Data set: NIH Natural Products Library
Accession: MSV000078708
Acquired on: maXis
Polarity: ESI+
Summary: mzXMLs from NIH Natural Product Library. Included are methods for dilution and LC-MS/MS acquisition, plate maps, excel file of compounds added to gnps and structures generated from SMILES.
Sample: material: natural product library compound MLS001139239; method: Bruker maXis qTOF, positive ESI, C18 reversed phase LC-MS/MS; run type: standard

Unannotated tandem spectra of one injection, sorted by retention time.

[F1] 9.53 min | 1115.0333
715.6320 173
206.0220 150
202.0249 122
196.0321 861
195.0388 128
194.0346 999
192.0131 135
176.0118 138
148.9766 138
112.0898 141

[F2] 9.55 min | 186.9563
182.9037 546
141.9617 814
128.9671 484
122.9684 566
118.9408 525
117.0598 474
116.9350 505
104.9479 773
100.9352 999
97.9693 505

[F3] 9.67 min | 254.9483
234.9398 484
183.9311 433
167.9193 453
165.9234 443
165.8952 402
160.9137 474
158.8174 556
132.9038 999
128.9616 463
118.9237 412

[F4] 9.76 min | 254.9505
234.9577 556
205.1915 396
203.9386 443
183.9104 999
177.9131 537
177.0245 424
176.8978 377
167.8670 452
165.9004 386
132.8990 481

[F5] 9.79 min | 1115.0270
894.8121 273
258.0190 433
226.9487 273
221.9868 333
197.0292 280
196.0315 999
194.0347 826
192.0239 246
158.9728 266
107.0443 280

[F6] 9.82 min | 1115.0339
931.4507 153
872.5733 145
857.3018 137
851.4725 145
774.6182 153
196.0309 439
195.0422 161
194.0348 999
166.0183 153
151.9799 165

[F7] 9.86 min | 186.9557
178.9232 670
176.8659 500
168.9294 446
138.9623 627
128.9434 457
116.9459 584
114.9613 478
113.9647 446
100.9317 999
98.9697 393

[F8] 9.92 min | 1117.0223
963.9825 385
819.6566 346
796.1853 362
781.1555 354
635.3680 260
198.1117 354
196.0322 999
194.0377 370
193.0514 354
137.1287 378

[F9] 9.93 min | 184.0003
174.9782 445
153.9934 423
146.9550 478
130.9627 630
129.9511 456
125.8946 532
123.8950 478
120.9529 500
116.9716 717
101.9440 999

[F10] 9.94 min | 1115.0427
872.3427 327
768.4363 353
622.7392 344
197.0794 386
196.0330 411
195.0367 302
194.0332 999
192.0104 302
166.0411 470
161.1838 395
